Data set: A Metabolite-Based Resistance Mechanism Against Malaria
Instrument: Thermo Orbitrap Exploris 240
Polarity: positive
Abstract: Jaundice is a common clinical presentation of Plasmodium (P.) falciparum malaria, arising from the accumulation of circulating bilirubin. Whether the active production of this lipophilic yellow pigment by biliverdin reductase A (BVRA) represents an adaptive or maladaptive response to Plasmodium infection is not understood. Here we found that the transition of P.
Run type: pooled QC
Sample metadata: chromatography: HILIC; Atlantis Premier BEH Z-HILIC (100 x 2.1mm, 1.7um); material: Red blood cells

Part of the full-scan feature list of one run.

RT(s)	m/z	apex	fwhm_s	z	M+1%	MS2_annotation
250	161.1362	2.0e6	19	1	5
251	74.0963	1.1e6	8	-	-
252	76.0755	7.3e6	9	-	-
253	76.0755	6.7e6	5	-	-
257	76.0755	7.1e6	7	1	3
262	74.0963	9.6e5	6	-	-
263	76.0755	3.9e6	6	-	-
270	90.0911	1.1e6	10	-	-	C4H12NO+
275	90.0912	1.1e6	11	1	4	C4H12NO+
276	166.0860	3.5e6	5	-	-	C9H12NO2+
279	120.0806	1.4e6	5	-	-	C8H10N+
284	132.1017	3.1e6	5	-	-
286	174.0383	5.6e5	5	-	-
287	132.1017	7.3e6	3	1	8
288	120.0806	3.2e6	8	-	-	C8H10N+
288	160.1330	7.0e5	8	-	-	C8H18NO2+
289	166.0886	6.4e5	5	-	-
290	190.0123	1.7e6	11	1	7
290	152.0565	1.0e6	10	1	6	guanine, C5H5N5O [M+H]+
291	120.0806	4.1e6	10	1	9	C8H10N+
291	126.1007	1.0e6	16	-	-
291	174.0383	7.9e5	9	-	-
293	86.0962	2.9e6	7	-	-	C5H12N+
293	781.2543	5.4e5	19	1	58
294	166.0860	3.1e7	17	1	0	C9H12NO2+
294	132.1018	2.5e7	4	1	7
295	172.1061	1.1e7	17	1	3
295	167.0893	3.2e6	17	-	-
295	292.1322	7.1e5	19	1	12
296	224.1278	2.3e6	16	-	-	C12H18NO3+
297	132.1017	4.2e7	7	1	4
299	106.0861	7.9e5	6	1	6	C4H12NO2+
300	86.0962	5.1e6	9	-	-	C5H12N+
300	74.0963	6.2e5	15	-	-
301	79.0211	5.5e5	15	-	-
304	86.0962	6.6e6	5	1	6	C5H12N+
304	133.1050	3.5e6	8	1	8
304	200.1279	6.6e5	10	-	-	C10H18NO3+
306	204.1227	1.3e8	21	1	10	C9H18NO4+
306	139.1188	5.8e6	12	-	-
306	747.2699	8.6e5	18	1	47
306	205.1197	5.7e5	19	1	9
307	132.1017	6.4e7	12	1	6
307	86.0962	8.1e6	5	1	5	C5H12N+
307	92.1100	6.2e5	13	-	-
307	79.0210	5.1e5	7	-	-
309	92.1100	5.8e5	3	-	-
310	86.0962	7.5e6	6	1	5	C5H12N+
312	132.1017	4.6e7	4	-	-
312	204.1177	1.0e6	5	-	-
314	133.1051	1.2e6	3	-	-
315	204.1291	5.9e5	6	1	10
316	262.1645	5.5e6	16	1	12	CAR 5:0;O, C12H23NO5 [M+H]+
318	74.0963	8.1e5	16	-	-
320	172.1329	1.4e6	19	1	10	C9H18NO2+
322	86.0962	2.0e6	4	-	-	C5H12N+
322	200.1279	9.5e5	24	1	11	C10H18NO3+
323	144.1017	4.2e6	3	-	-	C7H14NO2+
325	292.1322	1.6e6	11	1	12
326	86.0962	4.4e6	6	-	-	C5H12N+
330	132.1017	3.7e7	9	-	-
330	182.0575	6.6e5	6	-	-
331	86.0962	6.6e6	5	-	-	C5H12N+
331	185.9831	5.4e5	59	-	-
334	133.1050	3.0e6	12	1	3
335	221.0918	4.1e6	14	1	12
335	92.1100	6.3e5	12	-	-
336	86.0963	7.0e6	7	1	5	C5H12N+
336	132.1017	4.7e7	9	1	6	C6H14NO2+
336	139.1189	5.1e6	17	-	-
338	144.0978	6.2e5	12	-	-
338	144.1050	5.5e5	18	-	-
339	287.1961	2.3e6	13	1	16
339	144.1054	7.3e5	12	-	-
339	276.1008	7.0e5	21	-	-	C10H18N3O4S+
340	265.1114	9.3e6	23	1	12	Thiamine, C12H17N4OS [M]+
341	144.1017	9.9e7	4	1	0
341	145.1049	7.5e6	17	1	4
341	408.2058	5.2e5	10	1	23
343	202.1547	1.8e6	21	1	10	C9H20N3O2+
343	182.0575	1.6e6	14	1	8
343	188.1391	9.2e5	14	1	9
343	74.0963	7.2e5	3	-	-
346	177.1312	7.3e5	8	1	6
347	118.0860	1.1e6	3	-	-
348	176.1278	8.2e6	11	1	8	C8H18NO3+
351	354.1169	1.4e6	20	-	-
352	118.0861	6.2e7	4	1	2
352	205.0968	3.9e6	11	1	12	Tryptophan, C11H12N2O2 [M+H]+
352	188.0703	2.3e6	9	1	11
352	186.1122	1.1e6	14	1	10
353	229.1543	4.9e6	8	-	-	C11H21N2O3+
353	235.1649	1.3e6	4	-	-
355	176.1390	1.9e6	6	-	-
357	118.0861	8.9e7	5	1	0
357	303.1910	8.4e5	9	1	14	C14H27N2O5+
358	132.1017	8.2e5	11	-	-
360	118.0861	1.1e8	5	-	-
360	156.0419	8.5e5	10	1	5
360	185.9831	6.7e5	16	-	-
